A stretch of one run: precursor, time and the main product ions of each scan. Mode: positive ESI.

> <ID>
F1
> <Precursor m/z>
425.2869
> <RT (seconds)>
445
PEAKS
93.0616=2
111.0409=2
152.9980=2
177.0878=2
180.9621=2
180.9909=11
182.0071=2
198.9971=2
199.9854=2
215.1768=2
217.1102=2
283.0638=2
293.1149=2
301.2880=2
312.1157=2
343.2283=2
367.1553=2
367.1882=2
392.3335=2
423.2426=4
423.3684=2
425.2861=100

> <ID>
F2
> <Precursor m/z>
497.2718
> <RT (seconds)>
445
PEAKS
107.0846=8
125.1347=12
163.0182=8
207.1296=15
221.1225=9
261.1127=14
269.1408=8
277.2086=9
295.2318=11
303.2185=10
339.2644=9
352.3038=8
354.2339=9
385.1670=10
423.3437=9
441.2011=34
442.2143=10
454.3276=9
495.2610=12
495.3148=9
495.3425=13
497.2675=100

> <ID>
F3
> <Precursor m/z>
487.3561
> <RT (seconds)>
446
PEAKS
89.0567=6
93.0749=7
151.0749=8
173.0762=6
207.1479=6
212.2336=6
227.0126=6
251.0978=9
283.0606=12
293.1850=10
313.2556=5
314.1678=5
321.1964=6
357.1445=9
425.3286=7
484.2631=5
484.3577=7
484.3833=11
485.2966=8
485.3440=19
485.4037=6
487.3605=100

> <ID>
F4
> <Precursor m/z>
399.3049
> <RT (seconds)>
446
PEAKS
161.1035=5
163.1442=6
174.9784=7
177.0475=10
187.0339=7
199.1484=12
217.1680=7
229.2001=6
255.1708=8
259.2408=6
271.2474=7
285.2381=6
311.2879=6
311.7834=5
312.2450=12
342.2441=8
380.2176=8
382.3271=5
383.3552=7
397.2491=15
397.2906=15
399.3096=100

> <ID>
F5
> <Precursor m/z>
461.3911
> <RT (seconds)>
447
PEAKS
105.0711=7
127.0354=14
135.1150=9
153.0880=7
171.0342=7
177.1657=11
199.0214=100
200.0300=12
203.1742=10
217.0354=66
255.0774=7
273.0965=32
329.0877=7
329.1596=46
330.0944=9
330.1631=22
385.2294=16
386.1836=9
386.2278=9
397.3286=8
425.3780=7
443.3749=8

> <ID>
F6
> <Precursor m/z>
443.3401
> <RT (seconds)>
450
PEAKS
131.0837=10
137.0913=11
143.1096=13
149.1287=14
159.1183=13
161.1314=13
173.1239=11
175.0853=12
189.1620=12
211.1626=10
215.1837=9
259.0394=10
259.2104=9
342.2631=13
343.3062=15
383.3039=10
389.1657=8
423.3507=16
425.3602=14
441.3461=12
441.3859=11
443.3337=100

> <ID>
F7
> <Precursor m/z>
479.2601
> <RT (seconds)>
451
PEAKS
97.0727=8
111.0061=8
124.0801=6
155.0950=7
169.0120=6
176.1537=7
182.1168=7
184.1756=6
186.1336=6
221.1791=7
295.2481=7
309.2657=6
379.3293=7
402.7995=7
421.2878=8
423.1927=9
423.3677=8
442.3867=6
443.3606=8
459.3962=8
460.0354=8
479.2611=100

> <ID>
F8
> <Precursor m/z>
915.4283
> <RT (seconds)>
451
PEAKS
133.0782=13
209.1231=12
255.1716=12
304.2644=11
315.0951=22
319.2163=11
346.1596=12
377.2613=15
383.1812=12
473.3362=20
483.3513=11
499.2353=13
519.2048=14
543.3375=11
577.2579=11
601.2168=30
601.3047=100
602.3117=36
604.2869=12
604.3293=12
911.4697=11
913.5666=13

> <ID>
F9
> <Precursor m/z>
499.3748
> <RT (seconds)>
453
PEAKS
85.1036=21
133.0883=12
165.1604=11
175.1128=18
219.1057=18
232.2134=12
233.1811=12
261.1115=11
263.1059=17
263.2422=12
284.1699=12
315.1778=11
316.0774=14
342.2445=13
367.1027=14
381.2610=34
399.3060=13
405.2428=18
497.1916=12
497.2635=20
497.3477=100
499.3693=92

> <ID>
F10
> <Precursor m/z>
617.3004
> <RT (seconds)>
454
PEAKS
117.1005=4
163.0939=4
179.0660=6
200.0956=4
203.0252=6
259.0367=8
260.9460=6
269.1360=13
315.0906=12
331.0638=4
333.1126=8
337.1183=5
371.2020=4
389.1383=6
389.1923=4
488.1537=4
515.0054=4
561.2383=4
614.4140=5
615.3596=9
615.4291=7
617.3080=100

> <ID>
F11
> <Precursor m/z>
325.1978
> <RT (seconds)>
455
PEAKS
125.1391=7
277.7585=7
323.2562=5
323.3055=7
325.1962=100

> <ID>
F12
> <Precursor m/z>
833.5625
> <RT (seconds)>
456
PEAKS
121.0983=71
173.1223=50
184.0624=50
277.2068=56
290.2114=53
301.2298=50
323.1793=55
329.2057=51
365.1259=77
492.2852=56
493.2390=50
515.2744=58
581.3467=50
639.2956=64
664.4678=50
675.4271=53
807.9409=71
807.9960=59
818.6301=53
819.5519=100
830.5505=56
831.5643=53

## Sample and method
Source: Homo sapiens
MS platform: maXis
Material: skin swab
Clinical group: deceased
Treatment: decomposition of donor body outdoors
Method: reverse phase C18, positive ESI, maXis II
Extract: 80% methanol
Project: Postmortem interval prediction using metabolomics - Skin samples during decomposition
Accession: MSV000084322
